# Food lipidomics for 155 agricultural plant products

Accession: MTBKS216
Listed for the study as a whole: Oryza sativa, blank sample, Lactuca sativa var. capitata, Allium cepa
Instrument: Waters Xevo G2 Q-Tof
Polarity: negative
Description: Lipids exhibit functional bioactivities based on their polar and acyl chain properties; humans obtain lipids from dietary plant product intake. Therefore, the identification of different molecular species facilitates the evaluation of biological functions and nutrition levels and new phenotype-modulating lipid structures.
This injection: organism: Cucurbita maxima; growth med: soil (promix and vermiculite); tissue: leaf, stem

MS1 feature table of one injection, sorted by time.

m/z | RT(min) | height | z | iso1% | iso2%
727.669 | 6.37 | 3.1e2 | - | - | -
743.644 | 6.37 | 2.7e2 | - | - | -
774.683 | 6.37 | 2.6e2 | - | - | -
1003.737 | 6.37 | 2.0e2 | - | - | -
854.662 | 6.38 | 4.3e2 | - | - | -
106.039 | 6.38 | 2.7e2 | - | - | -
882.631 | 6.38 | 2.6e2 | - | - | -
1103.713 | 6.38 | 5.1e2 | - | - | -
939.533 | 6.38 | 3.4e2 | - | - | -
777.673 | 6.38 | 3.4e2 | - | - | -
1557.040 | 6.38 | 3.2e2 | - | - | -
937.707 | 6.38 | 2.9e2 | - | - | -
882.595 | 6.38 | 2.3e2 | - | - | -
800.527 | 6.38 | 2.0e2 | - | - | -
694.447 | 6.39 | 5.0e2 | - | - | -
100.934 | 6.39 | 4.7e2 | - | - | -
829.649 | 6.39 | 3.8e2 | - | - | -
219.847 | 6.39 | 2.7e2 | - | - | -
765.613 | 6.39 | 2.2e2 | - | - | -
1444.927 | 6.39 | 2.2e2 | - | - | -
134.039 | 6.40 | 2.9e2 | - | - | -
127.054 | 6.40 | 2.3e2 | - | - | -
1073.744 | 6.40 | 7.2e2 | - | - | -
767.432 | 6.40 | 4.3e2 | - | - | -
1463.900 | 6.40 | 2.6e2 | - | - | -
142.885 | 6.40 | 2.5e2 | - | - | -
137.008 | 6.40 | 2.3e2 | - | - | -
968.738 | 6.40 | 2.0e2 | - | - | -
197.808 | 6.41 | 8.1e2 | - | - | -
777.686 | 6.41 | 3.9e2 | - | - | -
768.675 | 6.41 | 2.7e2 | - | - | -
785.659 | 6.41 | 2.3e2 | - | - | -
692.653 | 6.42 | 7.8e2 | - | - | -
1439.916 | 6.43 | 3.4e2 | - | - | -
322.716 | 6.43 | 3.0e2 | - | - | -
764.620 | 6.43 | 2.9e2 | - | - | -
822.524 | 6.43 | 2.2e2 | - | - | -
1127.793 | 6.43 | 2.2e2 | - | - | -
824.651 | 6.43 | 2.1e2 | - | - | -
144.884 | 6.43 | 3.6e2 | - | - | -
182.841 | 6.43 | 3.1e2 | - | - | -
673.475 | 6.43 | 2.9e2 | - | - | -
938.697 | 6.44 | 5.1e2 | - | - | -
695.461 | 6.45 | 5.1e2 | - | - | -
756.450 | 6.45 | 2.1e2 | - | - | -
107.026 | 6.45 | 2.1e2 | - | - | -
199.807 | 6.45 | 5.5e2 | - | - | -
869.622 | 6.45 | 4.7e2 | - | - | -
769.674 | 6.45 | 3.1e2 | - | - | -
841.572 | 6.45 | 2.8e2 | - | - | -
197.807 | 6.46 | 8.3e2 | - | - | -
983.735 | 6.46 | 2.8e2 | - | - | -
110.041 | 6.46 | 2.2e2 | - | - | -
828.634 | 6.46 | 4.1e2 | - | - | -
840.569 | 6.47 | 3.7e2 | - | - | -
800.564 | 6.47 | 2.6e2 | - | - | -
219.846 | 6.47 | 3.8e2 | - | - | -
523.512 | 6.47 | 3.3e2 | - | - | -
868.606 | 6.47 | 7.6e2 | - | - | -
670.455 | 6.47 | 7.1e2 | - | - | -
764.604 | 6.47 | 5.0e2 | - | - | -
320.722 | 6.47 | 4.4e2 | - | - | -
762.599 | 6.47 | 3.0e2 | - | - | -
982.740 | 6.48 | 5.7e2 | - | - | -
883.642 | 6.48 | 4.0e2 | - | - | -
887.685 | 6.48 | 3.9e2 | - | - | -
877.656 | 6.49 | 2.7e2 | - | - | -
875.657 | 6.49 | 7.4e2 | - | - | -
937.539 | 6.49 | 6.0e2 | - | - | -
897.653 | 6.49 | 5.2e2 | - | - | -
765.614 | 6.49 | 4.7e2 | 1 | 31 | -
870.608 | 6.49 | 3.2e2 | - | - | -
106.041 | 6.49 | 2.8e2 | - | - | -
769.425 | 6.49 | 2.2e2 | - | - | -
485.285 | 6.50 | 3.0e2 | - | - | -
549.524 | 6.50 | 5.2e2 | - | - | -
953.640 | 6.50 | 4.6e2 | - | - | -
852.661 | 6.50 | 4.0e2 | - | - | -
802.552 | 6.50 | 2.0e2 | - | - | -
219.843 | 6.50 | 4.8e2 | - | - | -
876.643 | 6.50 | 4.3e2 | - | - | -
840.593 | 6.50 | 3.2e2 | - | - | -
1439.907 | 6.50 | 2.8e2 | - | - | -
691.431 | 6.51 | 7.6e2 | 1 | 43 | -
764.613 | 6.51 | 7.5e2 | - | - | -
765.597 | 6.51 | 4.9e2 | - | - | -
955.589 | 6.51 | 3.8e2 | - | - | -
221.845 | 6.51 | 2.7e2 | - | - | -
881.684 | 6.52 | 3.3e2 | - | - | -
199.804 | 6.52 | 5.2e2 | - | - | -
897.638 | 6.52 | 4.6e2 | - | - | -
672.473 | 6.52 | 3.7e2 | - | - | -
939.529 | 6.53 | 4.6e2 | - | - | -
922.691 | 6.53 | 3.2e2 | - | - | -
320.716 | 6.53 | 2.7e2 | - | - | -
954.633 | 6.53 | 2.5e2 | - | - | -
952.519 | 6.53 | 2.4e2 | - | - | -
883.695 | 6.53 | 2.2e2 | - | - | -
137.033 | 6.53 | 2.0e2 | - | - | -
884.652 | 6.53 | 4.3e2 | - | - | -
